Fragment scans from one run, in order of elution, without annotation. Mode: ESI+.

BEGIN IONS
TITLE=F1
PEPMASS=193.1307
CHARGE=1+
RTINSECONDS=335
107.0491 1
135.0439 17
152.0166 2
193.1311 100
END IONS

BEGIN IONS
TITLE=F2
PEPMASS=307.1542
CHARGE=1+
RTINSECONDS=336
105.0698 15
109.0649 14
119.0852 14
145.1010 18
159.0803 13
159.1166 14
171.1163 17
173.0961 14
173.1327 15
187.1115 13
201.1267 14
229.1223 15
243.1379 24
247.1330 14
261.1487 19
289.1429 28
290.1404 13
307.1520 100
END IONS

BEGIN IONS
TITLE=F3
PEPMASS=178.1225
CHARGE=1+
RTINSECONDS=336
91.0543 16
119.0492 47
119.0855 3
120.0524 5
133.1011 3
161.0966 2
178.1226 100
END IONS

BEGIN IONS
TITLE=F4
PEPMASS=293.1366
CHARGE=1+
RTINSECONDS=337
107.0857 15
119.0857 18
133.1013 14
135.0802 13
145.1015 18
159.1171 17
173.0963 14
187.1124 21
201.1268 17
205.1217 23
215.1066 13
229.1221 22
233.1177 13
247.1331 29
275.1277 24
276.1249 20
276.1605 17
293.1364 100
END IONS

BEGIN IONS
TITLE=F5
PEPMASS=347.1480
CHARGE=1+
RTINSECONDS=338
107.0856 14
145.1006 16
147.0805 12
157.1013 11
185.1320 10
189.0913 11
213.1279 11
241.1223 13
245.1166 12
255.1383 14
283.1320 15
301.1428 16
301.1789 11
329.1371 22
329.1737 12
330.1364 13
330.1730 13
347.1471 100
END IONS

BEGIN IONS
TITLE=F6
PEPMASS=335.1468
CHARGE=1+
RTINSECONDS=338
93.0698 12
119.0857 13
159.1171 12
161.0965 12
171.1168 16
215.1069 13
225.1269 12
229.1224 19
243.1378 14
255.1375 12
257.1177 12
271.1325 23
289.1430 22
299.1272 13
317.1379 28
317.1748 15
318.1367 14
335.1471 100
END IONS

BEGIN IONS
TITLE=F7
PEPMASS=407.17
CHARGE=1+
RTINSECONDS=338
89.0599 50
95.0491 47
109.0649 55
145.1010 50
237.1279 52
283.1698 48
301.1423 49
327.1584 58
343.1544 83
345.1323 53
345.1701 56
361.1647 55
371.1494 62
373.1266 52
373.1649 51
389.1561 100
390.1581 55
391.1765 64
END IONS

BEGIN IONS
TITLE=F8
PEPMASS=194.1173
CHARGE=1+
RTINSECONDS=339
107.0491 3
107.0855 2
135.0439 46
136.0474 5
149.0233 3
194.1175 100
END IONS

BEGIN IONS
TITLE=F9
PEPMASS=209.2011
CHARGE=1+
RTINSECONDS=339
83.0855 1
127.1228 11
128.1265 1
209.2011 100
END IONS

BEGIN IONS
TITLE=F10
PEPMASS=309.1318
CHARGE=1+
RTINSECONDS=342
107.0853 24
145.1011 30
159.1171 30
161.0960 26
175.1111 35
187.1115 26
189.0909 27
189.1275 25
217.1228 29
231.1384 25
245.1167 37
245.1533 28
275.1266 27
291.1224 29
291.1588 28
292.1557 28
293.1371 37
309.1304 100
END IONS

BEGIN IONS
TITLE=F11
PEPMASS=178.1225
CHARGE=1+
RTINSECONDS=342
91.0542 15
119.0491 47
119.0855 2
120.0524 5
133.1010 4
178.1225 100
END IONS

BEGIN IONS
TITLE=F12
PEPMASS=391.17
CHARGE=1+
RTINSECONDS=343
123.0806 4
149.0234 100
150.0269 11
167.0341 7
327.1593 4
373.1647 7
391.1740 30
END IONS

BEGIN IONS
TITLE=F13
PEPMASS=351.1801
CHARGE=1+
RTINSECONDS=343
95.0856 13
157.1011 15
185.1326 13
199.1114 13
201.1266 13
243.1377 15
271.1322 14
287.1275 21
287.1634 18
289.1426 21
305.1376 15
315.1583 17
317.1382 24
333.1353 21
333.1666 22
334.1673 13
335.1486 35
351.1784 100
END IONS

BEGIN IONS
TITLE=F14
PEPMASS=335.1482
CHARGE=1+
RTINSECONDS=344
119.0856 15
143.0854 12
145.1009 14
171.1173 15
187.1118 14
215.1066 13
229.1221 19
243.1369 20
271.1330 23
271.1687 14
289.1426 24
299.1254 13
299.1639 13
317.1377 30
317.1750 19
318.1721 14
319.1541 14
335.1469 100
END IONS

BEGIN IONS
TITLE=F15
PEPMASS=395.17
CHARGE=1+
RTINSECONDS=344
229.1225 44
243.1380 38
271.1327 41
285.1486 42
297.1481 53
313.1429 41
315.1588 75
331.1542 47
333.1332 42
333.1689 54
343.1546 53
349.1645 38
361.1273 48
361.1655 100
377.1574 59
378.1558 45
379.1312 43
379.1790 67
END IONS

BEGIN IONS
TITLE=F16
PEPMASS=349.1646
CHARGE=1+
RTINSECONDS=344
105.0700 15
119.0858 17
145.1016 17
159.1174 14
171.1170 18
183.1167 15
215.1072 15
229.1224 17
243.1380 18
257.1533 14
285.1484 32
303.1584 22
304.1582 15
313.1422 17
313.1798 15
331.1541 35
332.1529 24
349.1637 100
END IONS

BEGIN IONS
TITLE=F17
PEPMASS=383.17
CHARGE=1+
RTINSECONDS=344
187.1116 32
231.1377 33
257.1546 41
259.1335 32
285.1483 46
303.1220 44
303.1584 63
313.1425 32
319.1537 41
321.1325 54
321.1701 52
331.1538 64
343.1514 33
347.1501 38
349.1272 43
349.1650 100
367.1384 32
367.1775 51
END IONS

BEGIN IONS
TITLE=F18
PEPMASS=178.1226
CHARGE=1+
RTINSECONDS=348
91.0542 16
105.0699 2
119.0491 48
120.0524 5
133.1008 2
178.1226 100
END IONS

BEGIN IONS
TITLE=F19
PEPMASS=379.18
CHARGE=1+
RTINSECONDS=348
173.0962 50
199.1115 44
255.1396 56
269.1530 46
297.1482 48
299.1637 54
301.1427 44
315.1587 93
316.1602 45
317.1381 50
317.1751 44
343.1529 57
345.1336 82
345.1697 53
361.1642 100
362.1638 71
363.1429 64
363.1825 43
END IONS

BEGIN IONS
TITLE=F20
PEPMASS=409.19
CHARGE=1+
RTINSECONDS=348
157.1015 39
173.0961 41
283.1338 37
301.1418 53
327.1587 49
329.1384 64
329.1752 39
345.1704 42
347.1498 61
347.1866 43
357.1321 40
357.1695 42
373.1645 37
375.1406 100
375.1820 63
391.1772 40
392.1734 43
393.1508 87
END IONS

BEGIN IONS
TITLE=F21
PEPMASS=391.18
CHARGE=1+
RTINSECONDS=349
109.0650 4
123.0804 5
149.0234 100
150.0269 10
167.0340 12
373.1636 5
END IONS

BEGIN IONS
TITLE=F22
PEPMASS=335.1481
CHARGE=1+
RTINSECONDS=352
145.1013 14
157.1009 16
159.1169 14
161.0964 16
171.1167 17
173.0962 15
173.1329 14
201.1274 14
229.1227 17
243.1380 20
271.1329 20
275.1268 15
289.1435 23
317.1383 30
317.1755 15
318.1732 19
319.1559 16
335.1469 100
END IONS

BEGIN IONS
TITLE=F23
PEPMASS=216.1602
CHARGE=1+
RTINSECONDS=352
93.0699 7
97.0648 7
100.0759 6
107.0854 9
111.1170 4
135.1167 27
136.1201 4
152.1434 22
153.1276 14
163.1118 6
170.1541 9
198.1488 100
199.1516 16
END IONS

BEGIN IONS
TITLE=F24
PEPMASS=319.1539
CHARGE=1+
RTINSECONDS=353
105.0700 13
107.0855 18
135.0808 8
173.0963 15
192.1262 26
213.1271 18
227.1433 14
241.1227 13
243.1590 57
255.1371 13
267.1597 30
273.1480 21
274.1465 8
301.1433 27
301.1801 12
302.1439 16
302.1772 13
319.1537 100
END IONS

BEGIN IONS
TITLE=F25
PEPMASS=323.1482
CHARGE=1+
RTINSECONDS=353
109.0648 23
119.0856 25
159.1171 24
171.1166 25
203.1062 21
213.1276 22
217.1233 26
231.1393 27
259.1326 36
261.1483 20
277.1431 22
287.1637 24
289.1420 24
305.1372 38
305.1735 27
306.1381 23
307.1534 31
323.1468 100
END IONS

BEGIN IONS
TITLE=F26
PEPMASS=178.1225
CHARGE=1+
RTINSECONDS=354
91.0543 15
119.0491 47
120.0524 5
133.1011 3
178.1226 100
END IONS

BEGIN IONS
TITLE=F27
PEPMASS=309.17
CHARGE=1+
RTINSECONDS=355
101.0597 22
109.0647 20
119.0854 27
135.0804 19
155.0700 20
159.1171 21
203.1064 27
217.1227 19
245.1537 20
247.1329 22
264.1584 19
273.1483 23
275.1280 27
291.1218 29
291.1576 29
292.1569 22
293.1391 33
309.1665 100
END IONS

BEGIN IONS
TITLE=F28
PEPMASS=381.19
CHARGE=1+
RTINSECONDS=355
107.0855 33
133.1013 28
215.1071 27
229.1227 29
255.1379 28
257.1534 31
273.1481 32
283.1319 28
299.1627 28
301.1426 60
317.1748 28
319.1530 51
329.1378 27
347.1487 100
363.1415 32
363.1815 32
365.1595 67
381.1937 73
END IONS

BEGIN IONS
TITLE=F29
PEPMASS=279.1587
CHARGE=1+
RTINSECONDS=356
81.0701 41
105.0701 26
109.0648 23
131.0859 22
145.1017 33
149.0237 36
159.1169 26
173.0963 23
173.1328 24
187.1121 23
191.1069 21
215.1070 22
215.1440 26
233.1177 30
261.1123 28
261.1484 48
262.1457 22
279.1578 100
END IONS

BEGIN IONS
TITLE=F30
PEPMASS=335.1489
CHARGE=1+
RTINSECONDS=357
119.0857 16
123.0805 13
135.0806 14
145.1014 15
149.0964 15
171.1171 15
173.0961 13
229.1221 17
243.1389 23
271.1331 25
271.1682 13
289.1433 31
299.1281 17
317.1379 27
317.1746 14
318.1731 16
319.1544 14
335.1464 100
END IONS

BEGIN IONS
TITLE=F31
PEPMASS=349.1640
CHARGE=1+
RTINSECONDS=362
93.0699 13
119.0855 14
145.1015 19
157.1009 21
159.1169 17
169.1012 13
171.1167 15
197.1331 16
229.1228 18
243.1377 14
285.1482 19
303.1584 21
313.1420 17
331.1533 34
331.1902 16
332.1534 20
333.1700 17
349.1629 100
END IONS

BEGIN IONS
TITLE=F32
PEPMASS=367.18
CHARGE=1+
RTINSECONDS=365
107.0855 43
117.0910 44
119.0856 46
201.1275 42
243.1375 60
269.1528 42
287.1272 45
287.1635 57
303.1582 51
305.1371 48
305.1741 51
315.1583 71
333.1325 64
333.1693 100
349.1642 72
350.1660 51
351.1447 64
351.1796 62
END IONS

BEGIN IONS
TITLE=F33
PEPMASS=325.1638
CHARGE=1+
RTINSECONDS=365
95.0492 44
109.0648 51
133.1009 50
159.1169 51
173.1326 45
189.1282 44
203.1062 52
217.1221 47
245.1168 52
261.1487 47
263.1282 64
289.1447 44
291.1228 91
291.1584 53
307.1530 72
309.1328 93
309.1692 56
325.1613 100
END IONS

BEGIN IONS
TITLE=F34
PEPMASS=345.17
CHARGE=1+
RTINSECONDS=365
95.0859 4
119.0858 8
121.1018 8
123.0806 5
133.1018 4
147.1174 4
253.1595 4
269.1382 4
281.1543 11
299.1653 12
300.1642 5
305.1360 4
309.1493 4
327.1248 4
327.1601 14
328.1577 10
328.1917 7
345.1699 100
END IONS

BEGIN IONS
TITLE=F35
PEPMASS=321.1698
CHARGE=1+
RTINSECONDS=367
97.0651 16
119.0858 19
145.1015 20
159.1173 16
173.0966 15
175.1121 17
187.1122 16
201.1276 20
215.1431 17
229.1228 17
243.1382 15
257.1539 24
261.1485 15
275.1640 22
285.1483 16
303.1584 35
304.1585 16
321.1684 100
END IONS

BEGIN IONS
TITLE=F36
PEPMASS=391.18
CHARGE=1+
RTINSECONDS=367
95.0857 4
123.0807 10
124.0892 6
149.0235 100
150.0269 10
167.0336 9
373.1635 4
END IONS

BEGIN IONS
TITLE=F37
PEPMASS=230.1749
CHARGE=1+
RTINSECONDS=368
81.0701 4
83.0857 4
95.0856 7
109.1013 96
110.1046 11
111.0806 4
119.0857 9
137.0963 10
155.1068 39
156.1104 5
172.1333 47
173.1175 100
174.1207 13
END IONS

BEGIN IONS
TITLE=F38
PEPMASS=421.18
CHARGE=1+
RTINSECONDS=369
145.1013 16
171.1165 16
211.1116 10
213.1273 16
297.1480 15
315.1569 10
339.1603 16
341.1387 18
343.1559 13
357.1700 25
359.1866 29
369.1694 10
385.1646 19
387.1432 27
387.1849 13
403.1724 29
405.1531 23
421.1841 100
END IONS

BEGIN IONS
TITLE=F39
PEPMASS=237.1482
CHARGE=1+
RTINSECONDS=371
93.0700 8
95.0855 6
105.0699 7
107.0856 7
109.0650 7
119.0857 10
121.1011 9
131.0854 7
135.0804 8
159.1171 34
163.0759 11
177.0913 6
177.1277 10
181.0863 16
191.1068 9
213.9236 11
219.1383 16
237.1488 100
END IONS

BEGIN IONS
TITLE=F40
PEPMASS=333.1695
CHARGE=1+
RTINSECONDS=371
107.0856 8
119.0858 16
157.1016 14
161.0965 13
171.1180 13
173.0965 8
213.1280 13
227.1064 7
241.1228 12
255.1379 7
269.1541 21
287.1311 11
287.1646 23
297.1479 15
315.1218 13
315.1590 33
316.1567 18
333.1691 100
END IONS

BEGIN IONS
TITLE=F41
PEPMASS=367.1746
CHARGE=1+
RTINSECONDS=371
107.0858 24
117.0911 100
171.1171 26
173.0961 25
243.1386 27
257.1537 23
287.1639 37
303.1571 31
305.1376 25
305.1750 28
315.1589 38
331.1539 23
333.1333 28
333.1704 45
349.1633 31
351.1498 35
351.1787 39
367.1718 47
END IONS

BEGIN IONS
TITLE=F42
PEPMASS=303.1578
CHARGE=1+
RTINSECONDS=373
95.0856 9
119.0856 10
133.1013 10
145.1014 19
147.1170 10
157.1013 20
161.1077 10
171.1160 9
194.9408 10
197.1324 19
239.1433 10
257.1537 22
262.1411 10
263.1270 18
263.1725 21
285.1487 20
285.1845 11
303.1577 100
END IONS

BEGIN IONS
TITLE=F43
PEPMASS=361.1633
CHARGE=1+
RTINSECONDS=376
105.0698 5
121.1012 5
133.1009 5
147.0803 5
171.1174 6
183.1172 5
241.1221 9
255.1380 9
269.1537 6
297.1472 12
297.1823 6
299.1631 10
315.1589 16
321.1684 5
325.1433 5
343.1550 18
344.1530 11
361.1634 100
END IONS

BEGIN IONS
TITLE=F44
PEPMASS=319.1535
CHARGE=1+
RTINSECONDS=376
105.0698 12
107.0856 12
121.0652 12
133.1008 11
145.1011 17
157.1018 16
171.1164 12
173.0964 13
187.1119 13
213.1277 13
249.1349 13
255.1378 17
273.1488 18
274.1496 12
283.1323 14
301.1435 19
301.1794 15
319.1533 100
END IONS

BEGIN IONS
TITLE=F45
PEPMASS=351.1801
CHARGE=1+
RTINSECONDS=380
107.0856 30
119.0857 24
133.1016 26
157.1014 27
171.1173 32
213.1278 29
229.1227 28
245.1538 28
271.1329 33
287.1639 32
289.1436 36
315.1587 25
317.1373 38
333.1328 24
333.1705 42
335.1486 52
335.1846 26
351.1790 100
END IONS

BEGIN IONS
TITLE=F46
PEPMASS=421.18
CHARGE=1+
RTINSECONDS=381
157.1016 24
173.0963 12
175.1119 13
189.0910 12
199.1118 22
225.1278 21
283.1695 13
313.1782 13
323.1643 19
339.1577 12
341.1763 20
359.1499 21
369.1717 24
387.1376 16
387.1799 27
405.1546 30
405.1973 13
421.1781 100
END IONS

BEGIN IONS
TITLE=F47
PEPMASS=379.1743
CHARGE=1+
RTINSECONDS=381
107.0858 20
171.1171 20
255.1384 23
287.1641 20
297.1478 27
299.1645 31
301.1425 20
315.1583 31
317.1750 36
327.1593 21
333.1688 24
334.1707 22
343.1532 29
345.1712 38
361.1625 33
363.1435 23
363.1841 31
379.1729 100
END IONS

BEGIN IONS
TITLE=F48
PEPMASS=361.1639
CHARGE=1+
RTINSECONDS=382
91.0543 6
119.0855 7
121.0651 6
133.1013 12
145.1013 6
157.1022 6
169.1012 5
175.0751 6
255.1385 11
269.1540 14
279.1372 6
287.1631 6
297.1479 13
315.1591 12
343.1541 25
343.1892 8
344.1532 6
361.1632 100
END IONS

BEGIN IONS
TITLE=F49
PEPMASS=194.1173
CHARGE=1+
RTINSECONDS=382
107.0493 5
135.0441 58
135.1170 2
136.0475 6
194.1176 100
END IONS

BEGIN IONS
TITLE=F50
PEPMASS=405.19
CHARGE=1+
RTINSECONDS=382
107.0858 10
119.0855 17
133.1010 9
135.0805 8
157.1011 8
173.0965 9
199.1123 8
313.1775 9
341.1746 18
343.1535 9
343.1905 9
359.1870 8
369.1689 17
371.1478 9
387.1811 26
388.1794 9
389.1587 8
405.1914 100
END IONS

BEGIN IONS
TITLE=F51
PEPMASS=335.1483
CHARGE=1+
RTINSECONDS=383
107.0855 17
119.0857 18
135.0806 17
145.1014 16
159.1172 20
215.1436 18
229.1227 17
243.1383 17
271.1331 19
271.1690 24
273.1487 17
289.1432 27
299.1637 20
317.1376 29
317.1748 32
318.1749 20
319.1527 18
335.1468 100
END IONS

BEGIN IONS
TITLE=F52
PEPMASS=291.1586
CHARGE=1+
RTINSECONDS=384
121.0648 11
145.1013 19
147.0809 10
157.1011 18
159.1164 16
161.0962 9
171.1170 11
173.1329 10
199.1114 10
203.1429 18
227.1431 9
231.1377 19
245.1540 22
255.1378 11
273.1123 18
273.1473 19
274.1492 11
291.1572 100
END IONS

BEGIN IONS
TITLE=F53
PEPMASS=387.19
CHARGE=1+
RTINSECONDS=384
93.0701 37
95.0492 37
95.0856 98
107.0857 100
121.1014 44
123.0807 46
133.1010 40
155.0850 40
205.1223 37
275.1270 37
307.1536 89
317.1374 38
335.1481 44
335.1852 40
341.1757 49
347.1458 92
347.1847 90
353.1600 94
END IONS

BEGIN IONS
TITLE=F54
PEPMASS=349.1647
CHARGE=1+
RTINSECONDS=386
145.1010 13
159.1167 15
171.1172 13
183.1171 16
187.1117 16
239.1430 13
243.1379 13
257.1530 21
269.1537 14
271.1323 15
285.1477 23
289.1425 18
303.1595 28
331.1533 37
331.1904 20
332.1544 15
333.1677 23
349.1626 100
END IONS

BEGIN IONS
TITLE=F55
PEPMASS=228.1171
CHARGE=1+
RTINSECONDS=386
100.1123 6
146.0383 100
163.9403 10
181.9507 6
196.1814 7
228.1169 17
END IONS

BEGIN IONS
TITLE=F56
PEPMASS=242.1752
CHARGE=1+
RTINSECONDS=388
81.0701 21
95.0857 31
116.0530 17
119.0857 20
121.1010 17
123.0804 18
133.1011 22
137.1325 20
144.0656 17
161.1119 19
161.1326 100
162.1359 16
171.1170 26
179.1431 63
189.1275 36
207.1382 31
225.1487 19
242.1744 28
END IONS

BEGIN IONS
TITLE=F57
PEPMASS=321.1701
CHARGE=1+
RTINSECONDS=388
105.0698 14
119.0857 15
123.0806 14
145.1009 18
159.1170 14
171.1167 17
187.1119 9
215.1077 9
215.1435 15
217.1227 19
219.1016 14
257.1544 31
261.1481 9
275.1638 22
285.1479 17
303.1242 12
303.1587 39
321.1680 100
END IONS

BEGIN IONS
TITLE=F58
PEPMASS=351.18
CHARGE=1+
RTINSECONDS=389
133.1011 27
145.1010 25
157.1013 26
173.1324 25
187.1110 25
271.1687 31
287.1638 44
289.1424 34
299.1624 24
305.1734 29
307.1899 24
315.1578 31
317.1381 44
317.1750 26
333.1684 50
335.1484 59
335.1846 26
351.1780 100
END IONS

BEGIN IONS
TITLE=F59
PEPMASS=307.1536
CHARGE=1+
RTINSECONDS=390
107.0856 19
119.0857 19
123.0807 11
133.1013 11
145.1014 18
151.0759 25
159.1172 24
161.0963 18
173.1327 19
187.1117 11
201.1273 21
243.1382 37
261.1483 26
271.1689 23
289.1428 41
289.1786 23
290.1436 11
307.1523 100
END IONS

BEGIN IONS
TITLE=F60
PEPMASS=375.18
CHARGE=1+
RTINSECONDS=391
95.0854 7
107.0855 6
109.0646 6
121.1011 7
123.0806 6
159.1171 6
203.1062 5
213.1266 11
269.1531 6
283.1323 6
311.1633 16
329.1745 13
330.1740 7
335.1464 6
343.0723 6
357.1699 14
358.1685 13
375.1784 100
END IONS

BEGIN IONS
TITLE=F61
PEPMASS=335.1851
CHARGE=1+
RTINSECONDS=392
119.0857 18
145.1012 17
157.1013 16
171.1170 18
173.0962 17
187.1109 16
229.1222 17
243.1377 20
271.1323 19
271.1689 27
273.1487 17
289.1427 24
289.1790 19
299.1638 22
317.1376 23
317.1747 47
318.1728 24
335.1836 100
END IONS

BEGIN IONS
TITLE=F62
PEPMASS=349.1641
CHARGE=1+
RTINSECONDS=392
107.0856 15
119.0854 22
145.1011 18
173.0960 16
241.1590 14
243.1381 19
257.1538 23
269.1527 14
285.1483 34
287.1637 24
303.1587 22
313.1428 18
315.1580 18
331.1538 40
331.1910 16
332.1536 14
333.1689 30
349.1624 100
END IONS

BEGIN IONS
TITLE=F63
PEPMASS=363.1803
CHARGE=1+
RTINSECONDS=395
145.1013 14
183.1173 14
199.1119 14
211.1482 13
229.1217 15
239.1437 15
243.1382 15
281.1537 15
285.1480 17
299.1642 25
300.1662 15
317.1740 27
327.1577 23
329.1392 16
345.1693 27
347.1488 20
347.1872 14
363.1791 100
END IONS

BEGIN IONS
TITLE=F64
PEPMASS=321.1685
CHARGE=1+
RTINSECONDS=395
95.0856 13
107.0855 14
109.0651 13
145.1012 14
157.1008 8
159.1174 16
171.1171 17
175.1116 13
187.1116 17
197.1326 14
215.1443 14
229.1588 16
257.1526 18
275.1646 23
285.1479 15
303.1585 30
304.1594 13
321.1680 100
END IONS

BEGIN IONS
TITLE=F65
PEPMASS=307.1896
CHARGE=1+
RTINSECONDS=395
95.0857 43
109.1014 42
119.0855 48
135.0806 36
151.0753 72
159.1167 60
173.0958 43
187.1114 42
201.1274 41
215.1444 37
243.1375 48
261.1473 46
271.1698 60
289.1432 55
289.1795 81
290.1782 37
290.2120 45
307.1882 100
END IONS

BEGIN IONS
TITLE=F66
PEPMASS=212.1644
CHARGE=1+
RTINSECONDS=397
81.0701 50
83.0858 38
88.0759 18
88.9527 19
93.0700 45
95.0857 25
97.0651 25
107.0856 33
109.1013 17
111.0807 24
121.1014 27
135.1167 17
145.0428 25
149.1326 73
159.1172 21
166.1592 76
167.1427 21
212.1644 100
END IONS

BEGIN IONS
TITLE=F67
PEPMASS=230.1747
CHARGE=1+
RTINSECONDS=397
81.0701 7
83.0857 9
93.0699 6
95.0855 4
107.0856 7
109.1013 4
111.0805 4
121.1013 7
149.1326 23
150.1360 5
166.1592 27
167.1429 9
167.1623 5
184.1698 7
194.1543 4
195.1385 6
212.1646 100
213.1674 16
END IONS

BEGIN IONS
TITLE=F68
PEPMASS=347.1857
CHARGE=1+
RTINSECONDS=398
83.0494 10
95.0854 9
107.0855 23
133.1011 18
145.1008 11
147.0807 9
171.1170 10
227.1066 10
269.1538 20
283.1682 17
301.1430 28
301.1801 19
302.1799 9
329.1374 14
329.1743 34
330.1372 10
330.1741 11
347.1842 100
END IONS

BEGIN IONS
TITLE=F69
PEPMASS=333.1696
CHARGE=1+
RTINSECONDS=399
95.0856 14
105.0701 9
133.1013 16
145.1013 9
157.1011 18
172.0432 15
185.1331 9
209.1329 15
213.1275 15
227.1425 9
269.1532 20
287.1647 29
288.1622 14
297.1489 14
315.1585 25
315.1928 8
316.1592 15
333.1684 100
END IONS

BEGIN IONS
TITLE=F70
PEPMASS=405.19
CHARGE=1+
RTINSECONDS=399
95.0493 9
107.0857 7
109.0648 7
119.0855 7
121.1014 8
131.0855 7
145.1011 8
171.1174 16
269.1537 7
325.1780 8
341.1748 18
343.1539 9
370.1687 9
371.1468 8
371.1875 8
387.1386 10
388.1765 8
405.1897 100
END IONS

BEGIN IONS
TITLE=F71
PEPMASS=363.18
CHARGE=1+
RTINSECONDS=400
81.0701 17
119.0856 18
131.0850 15
135.0800 13
149.0231 18
171.1172 14
271.1694 17
281.1525 14
299.1629 21
301.1435 16
317.1733 13
327.1584 19
329.1393 17
345.1693 50
346.1689 14
347.1476 16
347.1858 17
363.1788 100
END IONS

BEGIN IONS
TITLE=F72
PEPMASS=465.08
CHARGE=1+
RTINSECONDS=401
81.0701 8
83.0491 7
95.0492 7
109.0651 9
119.0854 17
121.0650 7
121.1009 8
125.0598 8
149.0963 8
159.0807 10
285.1473 8
337.1640 18
339.1595 8
385.2031 10
429.1912 8
431.2088 18
447.3463 10
465.0757 100
END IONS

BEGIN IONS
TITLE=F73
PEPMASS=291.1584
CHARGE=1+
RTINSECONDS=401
95.0858 10
105.0695 11
107.0857 25
109.0647 16
119.0856 30
145.1009 16
157.1009 13
159.1167 26
171.1162 14
185.1325 10
189.1274 13
203.1060 14
213.1269 12
227.1425 11
245.1539 25
246.1525 10
273.1482 33
291.1567 100
END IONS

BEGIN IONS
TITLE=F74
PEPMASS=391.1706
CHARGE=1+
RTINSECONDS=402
149.0234 100
150.0266 11
167.0339 9
283.1690 4
391.1712 16
END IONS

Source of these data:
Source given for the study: environmental samples
Mass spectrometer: Q Exactive
Preparation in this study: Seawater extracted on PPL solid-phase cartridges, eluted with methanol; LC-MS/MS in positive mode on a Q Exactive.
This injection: extract: PPL solid-phase extraction; method: positive mode; material: seawater dissolved organic matter
Dataset: Marine DOM Hawaii K-Bay Survey
